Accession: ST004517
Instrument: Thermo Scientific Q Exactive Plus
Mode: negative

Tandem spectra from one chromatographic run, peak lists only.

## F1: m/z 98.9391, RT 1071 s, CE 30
```text
(98.939;999)
(70.007;152)
(75.997;87)
```

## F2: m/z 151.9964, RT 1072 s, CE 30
```text
(70.599;999)
(84.990;939)
(63.938;692)
(76.051;680)
(53.600;644)
(74.186;638)
(80.125;631)
```

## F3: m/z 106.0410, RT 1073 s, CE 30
```text
(83.412;999)
```

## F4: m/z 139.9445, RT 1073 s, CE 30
```text
(97.766;999)
(70.613;945)
(51.123;847)
(79.846;827)
(134.364;768)
(87.965;714)
```

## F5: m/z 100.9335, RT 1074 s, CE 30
```text
(64.876;999)
(62.894;926)
(68.634;871)
(84.716;867)
(73.212;859)
(66.722;815)
```

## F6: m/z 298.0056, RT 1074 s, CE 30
```text
(145.984;999)
(124.001;901)
(56.996;740)
(212.989;294)
(80.012;220)
(189.973;194)
(100.985;179)
(295.180;142)
```

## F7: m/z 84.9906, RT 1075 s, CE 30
```text
(70.435;999)
```

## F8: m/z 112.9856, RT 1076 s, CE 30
```text
(60.940;999)
(54.575;993)
(55.010;989)
```

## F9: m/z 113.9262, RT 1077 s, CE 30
```text
(105.033;999)
(90.141;998)
(55.154;930)
(59.571;866)
(92.715;839)
(62.593;837)
(51.002;822)
(77.053;812)
(65.349;782)
```

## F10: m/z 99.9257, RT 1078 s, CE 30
```text
(99.926;999)
(69.982;9)
```

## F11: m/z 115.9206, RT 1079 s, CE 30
```text
(72.842;999)
(63.740;904)
(55.581;899)
(85.027;887)
```

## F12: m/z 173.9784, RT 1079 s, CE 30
```text
(56.996;999)
(116.928;706)
(115.921;676)
(99.926;628)
(83.001;299)
(145.984;174)
(173.978;133)
(142.976;110)
(70.905;107)
(98.092;93)
```

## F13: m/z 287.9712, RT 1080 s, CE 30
```text
(84.991;999)
(112.986;110)
(151.997;91)
(152.978;74)
(84.009;38)
(128.980;32)
(195.094;29)
(283.770;29)
(82.910;25)
```

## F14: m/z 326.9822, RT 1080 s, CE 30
```text
(56.996;999)
(124.001;886)
(173.978;631)
(241.966;473)
(191.007;373)
(80.012;359)
(84.991;354)
(191.990;185)
(100.985;167)
(167.992;93)
(84.009;92)
(271.910;92)
(209.066;90)
(97.855;78)
```

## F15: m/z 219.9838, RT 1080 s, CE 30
```text
(84.991;999)
(112.986;167)
(152.978;135)
(58.991;98)
(196.968;81)
(53.941;69)
(84.009;65)
(68.995;65)
(195.223;56)
```

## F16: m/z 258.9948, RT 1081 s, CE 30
```text
(61.988;999)
(56.996;915)
(124.002;731)
(173.979;489)
(80.012;369)
(84.990;369)
(96.960;358)
(208.980;273)
(167.991;205)
```

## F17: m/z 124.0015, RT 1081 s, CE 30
```text
(68.296;999)
(97.440;682)
(68.292;509)
(58.829;301)
(61.426;270)
(62.903;269)
(113.928;266)
(60.509;260)
```

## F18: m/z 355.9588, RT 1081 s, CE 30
```text
(84.991;999)
(67.976;383)
(152.979;286)
(220.966;246)
(151.997;233)
(112.985;172)
(219.983;71)
(139.839;56)
(128.981;55)
(173.828;46)
(177.963;46)
```

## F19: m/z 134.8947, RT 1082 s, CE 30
```text
(134.895;999)
(68.887;80)
(97.438;63)
(60.438;37)
(83.989;36)
(66.849;34)
(50.752;34)
(55.805;32)
```

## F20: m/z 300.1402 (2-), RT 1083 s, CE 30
```text
(300.141;999)
(187.942;240)
(231.932;181)
(96.960;121)
(175.942;47)
(99.926;37)
(143.952;35)
(115.920;35)
(503.320;34)
(96.922;31)
(144.924;24)
(186.934;21)
(188.943;20)
(116.928;19)
(285.115;18)
(104.954;17)
(68.665;16)
(232.933;16)
(100.934;15)
(112.985;13)
(163.950;11)
(157.932;10)
(95.952;10)
(79.958;9)
(218.924;8)
(94.925;8)
(505.334;6)
(97.442;6)
```

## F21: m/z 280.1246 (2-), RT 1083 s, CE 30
```text
(280.124;999)
(96.960;576)
(463.289;84)
(76.959;82)
(115.921;54)
(465.302;25)
(464.292;23)
(144.923;23)
(84.990;22)
(104.954;20)
(143.964;18)
```

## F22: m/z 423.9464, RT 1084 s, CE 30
```text
(84.991;999)
(151.997;320)
(220.966;244)
(112.985;239)
(152.978;140)
(78.959;136)
(255.232;135)
(152.996;109)
(172.114;93)
```

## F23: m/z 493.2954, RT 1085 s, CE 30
```text
(152.996;999)
(78.959;576)
(96.960;468)
(265.254;128)
(401.246;122)
(171.007;89)
(199.851;43)
(419.255;41)
(84.991;36)
(244.796;35)
(227.033;35)
(72.954;34)
(75.977;33)
(84.064;33)
(353.740;33)
```

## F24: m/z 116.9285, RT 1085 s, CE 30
```text
(68.554;999)
(97.442;771)
(97.436;405)
(77.878;340)
(74.815;298)
(51.996;288)
(57.662;271)
```

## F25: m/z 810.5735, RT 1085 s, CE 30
```text
(810.577;999)
(78.959;785)
(241.012;517)
(259.023;367)
(96.970;123)
(397.135;78)
(737.382;77)
(755.445;64)
(737.502;64)
(603.868;62)
(341.341;62)
(96.960;58)
(471.738;56)
(142.105;54)
```

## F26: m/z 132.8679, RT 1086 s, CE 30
```text
(132.868;999)
(69.475;736)
(92.006;511)
(51.579;473)
(94.360;450)
(104.187;440)
(73.186;413)
(121.284;401)
(83.661;396)
```

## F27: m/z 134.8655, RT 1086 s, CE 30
```text
(134.865;999)
(69.504;564)
(97.440;352)
(79.568;250)
(108.661;242)
(88.468;219)
(119.668;206)
(114.186;200)
(96.454;193)
(112.845;184)
```

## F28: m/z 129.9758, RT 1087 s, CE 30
```text
(70.397;999)
(71.781;668)
(90.713;642)
(59.477;595)
```

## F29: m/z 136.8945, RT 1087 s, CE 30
```text
(92.920;999)
(108.899;891)
(92.441;864)
(86.325;850)
(83.793;800)
(68.541;764)
(66.845;747)
(58.256;722)
```

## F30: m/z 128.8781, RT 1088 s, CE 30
```text
(70.041;999)
(51.735;500)
(100.235;458)
(107.645;443)
(122.635;428)
(106.849;427)
(94.136;424)
```

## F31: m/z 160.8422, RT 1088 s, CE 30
```text
(160.842;999)
(125.873;16)
(157.863;9)
```

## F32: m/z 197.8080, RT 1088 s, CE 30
```text
(197.808;999)
(162.839;988)
(160.842;369)
```

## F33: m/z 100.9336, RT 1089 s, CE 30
```text
(97.441;999)
(84.683;905)
(69.946;695)
```

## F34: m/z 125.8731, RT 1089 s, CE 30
```text
(69.260;999)
(97.440;396)
(85.376;382)
(58.030;335)
(61.450;312)
(80.258;299)
(56.950;294)
```

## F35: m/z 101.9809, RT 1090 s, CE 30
```text
(70.607;999)
(70.033;928)
(97.437;870)
(81.361;810)
(95.813;740)
```

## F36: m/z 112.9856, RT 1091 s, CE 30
```text
(97.768;999)
(60.226;987)
```

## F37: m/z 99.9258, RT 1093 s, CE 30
```text
(99.926;999)
(69.985;26)
(97.931;17)
(70.833;13)
(54.099;13)
(97.439;12)
(61.783;12)
```

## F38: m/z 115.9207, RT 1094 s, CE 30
```text
(54.516;999)
(63.872;913)
```

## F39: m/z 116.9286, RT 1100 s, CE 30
```text
(92.140;999)
(88.421;826)
(75.656;780)
(67.994;736)
(51.376;666)
```

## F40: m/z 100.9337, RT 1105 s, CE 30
```text
(70.397;999)
(97.438;960)
(70.340;752)
(74.139;739)
(58.496;709)
```

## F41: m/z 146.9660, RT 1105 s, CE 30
```text
(61.988;999)
(102.949;201)
(87.925;93)
(90.933;75)
(123.946;46)
(103.920;23)
(146.965;22)
(58.959;21)
```

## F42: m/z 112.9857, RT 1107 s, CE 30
```text
(70.545;999)
(72.497;867)
(56.730;865)
(55.357;848)
(57.852;840)
```

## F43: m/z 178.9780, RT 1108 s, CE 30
```text
(134.988;999)
(90.998;362)
(178.977;244)
(104.928;108)
(134.914;30)
(127.029;25)
(50.039;23)
```

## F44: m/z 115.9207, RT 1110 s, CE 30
```text
(96.954;999)
(91.122;920)
(82.118;822)
(71.029;813)
```

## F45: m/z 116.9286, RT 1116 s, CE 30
```text
(108.119;999)
(51.125;853)
(52.435;817)
(101.938;746)
```

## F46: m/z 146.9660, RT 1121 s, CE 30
```text
(61.988;999)
(102.949;153)
(123.947;41)
(87.925;41)
(90.933;32)
```

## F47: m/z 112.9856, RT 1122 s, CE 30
```text
(70.093;999)
(74.413;904)
(83.743;901)
(55.202;850)
(50.445;812)
```

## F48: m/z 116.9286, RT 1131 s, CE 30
```text
(62.810;999)
(85.787;966)
(55.406;934)
(76.911;904)
(90.465;904)
(68.382;878)
(53.668;872)
(53.962;867)
(80.799;847)
(55.592;826)
```

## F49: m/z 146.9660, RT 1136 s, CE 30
```text
(61.988;999)
(102.949;120)
(87.925;51)
(90.933;37)
(53.043;21)
```

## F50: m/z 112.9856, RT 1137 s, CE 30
```text
(86.951;999)
(65.623;852)
(80.345;813)
(59.274;809)
(55.293;740)
```

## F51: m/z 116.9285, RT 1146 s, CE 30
```text
(60.446;999)
(57.133;894)
(52.997;873)
(50.541;819)
(51.152;790)
```
